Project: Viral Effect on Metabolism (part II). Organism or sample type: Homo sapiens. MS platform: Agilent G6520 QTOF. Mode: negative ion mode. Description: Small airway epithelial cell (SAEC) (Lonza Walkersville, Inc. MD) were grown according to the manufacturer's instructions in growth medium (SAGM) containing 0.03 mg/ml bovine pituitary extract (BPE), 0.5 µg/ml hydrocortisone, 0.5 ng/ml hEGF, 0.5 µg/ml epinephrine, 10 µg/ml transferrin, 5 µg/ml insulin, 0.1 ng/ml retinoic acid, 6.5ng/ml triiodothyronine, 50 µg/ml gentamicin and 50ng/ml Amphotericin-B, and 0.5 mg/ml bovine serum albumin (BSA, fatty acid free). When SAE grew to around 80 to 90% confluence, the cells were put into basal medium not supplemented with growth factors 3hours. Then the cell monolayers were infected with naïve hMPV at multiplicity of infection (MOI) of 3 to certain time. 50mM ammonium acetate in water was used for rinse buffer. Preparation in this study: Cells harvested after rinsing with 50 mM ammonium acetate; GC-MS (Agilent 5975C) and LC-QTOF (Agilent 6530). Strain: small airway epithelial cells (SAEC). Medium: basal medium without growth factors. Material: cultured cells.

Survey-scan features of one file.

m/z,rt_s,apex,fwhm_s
662.101,790,2.0e4,12
562.034,791,6.7e3,11
578.008,792,3.9e3,12
249.029,795,2.9e3,7
247.047,798,5.3e3,96
188.939,801,5.4e3,64
208.070,809,4.2e3,105
249.025,809,3.8e3,28
607.383,809,2.7e3,98
138.941,813,8.5e3,92
416.269,820,4.7e3,94
175.043,821,7.5e4,99
204.913,826,7.9e3,85
249.025,834,4.3e3,56
581.368,836,5.0e3,96
275.121,837,3.8e3,12
459.310,837,3.4e3,93
220.887,846,5.3e3,79
473.284,846,2.7e3,84
390.253,848,3.6e3,94
433.295,851,1.4e4,94
285.045,856,3.4e3,93
176.045,857,9.9e3,98
407.279,863,8.6e3,96
434.296,864,4.3e3,93
154.946,868,9.0e3,93
447.273,870,3.1e3,97
172.958,873,1.4e4,95
232.924,873,2.6e3,58
275.219,874,4.3e3,95
253.020,874,4.3e3,92
487.282,876,3.3e3,94
228.099,881,3.6e3,6
328.058,882,5.2e4,6
143.046,882,6.4e3,6
254.077,882,3.8e3,6
177.042,884,5.1e3,96
160.009,884,2.8e3,8
121.037,887,6.9e3,6
248.972,893,9.9e3,62
177.041,894,4.3e3,60
249.022,894,3.8e3,24
487.282,895,2.8e3,39
172.036,898,1.6e4,10
345.079,898,1.5e4,10
367.061,898,4.5e3,9
383.035,899,3.1e3,8
247.048,900,4.7e3,41
204.913,903,3.6e3,110
285.098,905,2.9e3,41
122.968,908,4.1e3,239
338.084,910,4.6e3,10
447.273,910,3.2e3,411
285.046,911,3.2e3,44
253.021,912,3.9e3,42
459.310,916,2.8e3,83
351.011,917,3.6e3,12
329.030,919,1.4e4,12
138.941,919,6.2e3,115
232.924,921,3.6e3,78
188.056,922,1.4e4,10
249.023,922,3.1e3,5
218.067,923,4.1e3,9
174.046,925,5.0e3,10
233.049,925,3.6e3,7
238.978,926,3.8e3,14
161.045,927,9.3e3,9
581.368,929,5.2e3,426
353.048,929,4.4e3,13
147.030,930,1.1e4,9
129.019,930,3.6e3,10
133.014,935,8.5e4,10
117.018,935,3.4e3,9
285.099,935,2.8e3,157
115.003,936,2.0e4,10
71.014,936,3.9e3,11
154.991,936,2.7e3,4
112.041,938,3.8e3,10
188.980,939,4.4e3,14
249.020,943,3.1e3,23
628.055,945,3.9e3,10
247.051,945,2.9e3,23
606.072,946,2.1e4,11
171.006,946,5.2e3,10
229.012,947,3.6e3,12
265.042,951,2.4e4,13
289.033,951,3.6e3,13
259.022,952,7.6e3,18
565.046,953,2.2e4,11
587.028,954,3.7e3,11
322.044,959,9.0e3,10
425.079,959,3.3e3,11
323.028,970,1.4e4,11
368.037,972,1.3e4,12
384.010,972,7.4e3,12
134.047,972,3.5e3,11
346.055,973,1.3e5,11
693.118,973,4.4e3,8
534.063,975,2.9e3,11
512.081,976,3.8e3,10
165.019,978,7.4e5,18
121.030,978,6.9e5,18
353.027,978,2.0e4,10
187.001,979,1.7e4,14
202.975,979,8.0e3,13
143.012,979,3.2e3,15
77.040,980,4.5e4,17
588.073,991,2.8e3,12
78.960,1004,3.2e3,15
174.950,1005,5.7e3,27
611.143,1008,1.3e4,13
633.126,1008,2.9e3,11
384.032,1024,2.7e3,12
362.050,1026,1.9e4,11
247.055,1035,3.1e3,72
390.253,1058,3.8e3,239
422.087,1067,2.6e3,9
197.039,1068,3.0e4,12
191.020,1068,2.5e4,12
116.025,1070,4.2e3,11
579.025,1078,8.6e3,11
982.994,1085,1.9e4,4
955.970,1085,4.3e3,5
285.098,1101,2.9e3,66
402.010,1102,4.8e3,11
402.993,1115,9.8e3,12
448.002,1121,1.1e4,12
426.021,1122,8.6e4,11
463.976,1122,5.4e3,12
441.039,1123,6.2e3,12
476.335,1133,2.8e3,445
434.297,1138,5.3e3,439
435.285,1143,2.9e3,443
342.043,1152,5.9e3,9
240.051,1152,3.7e3,10
358.017,1152,3.5e3,9
320.062,1153,2.7e4,9
302.051,1153,1.6e4,9
338.989,1160,4.6e3,14
808.117,1170,3.3e3,10
442.016,1171,1.5e4,12
390.253,1180,3.5e3,224
408.281,1186,3.6e3,456
247.053,1192,2.8e3,66
285.096,1202,2.7e3,10
482.959,1206,3.3e3,9
527.963,1215,7.7e3,15
505.987,1216,2.7e4,13
426.021,1216,3.0e3,16
247.055,1232,2.9e3,56
521.981,1264,5.5e3,12
285.098,1281,2.9e3,187
982.994,1283,3.3e4,4
966.997,1283,1.8e4,4
1033.987,1283,1.5e4,4
1040.037,1283,9.2e3,4
955.974,1283,7.9e3,9
1176.235,1283,5.6e3,4
996.011,1283,5.1e3,4
247.055,1292,2.7e3,48
132.936,1313,2.7e3,449
210.920,1352,3.2e3,55
210.919,1367,3.1e3,24
285.097,1383,3.0e3,77
210.921,1399,3.3e3,26
285.097,1407,3.2e3,73
247.056,1442,3.0e3,112
474.841,1448,4.5e3,224
338.896,1462,3.2e3,247
257.924,1470,2.9e3,243
247.056,1472,2.8e3,46
258.921,1485,8.9e3,350
397.864,1486,2.7e3,226
336.898,1489,1.5e4,271
116.962,1490,5.0e3,458
234.922,1493,3.2e3,144
210.920,1495,3.8e3,97
233.924,1496,3.9e3,271
285.097,1498,3.0e3,77
176.930,1499,2.7e3,214
247.056,1508,3.0e3,34
396.864,1510,7.9e3,240
982.993,1520,5.1e4,4
966.998,1520,2.8e4,4
1033.988,1520,1.7e4,4
1040.037,1520,1.2e4,4
983.993,1520,1.1e4,10
1176.234,1520,1.1e4,4
955.972,1520,8.7e3,6
996.009,1520,7.1e3,4
194.939,1520,6.0e3,394
284.267,1520,2.9e3,8
980.017,1521,2.9e5,1197
880.022,1521,5.8e3,1196
210.921,1521,3.5e3,29
247.057,1533,3.6e3,14
352.857,1547,2.6e3,217
234.923,1552,3.3e3,68
292.891,1574,9.7e3,233
247.056,1578,3.1e3,41
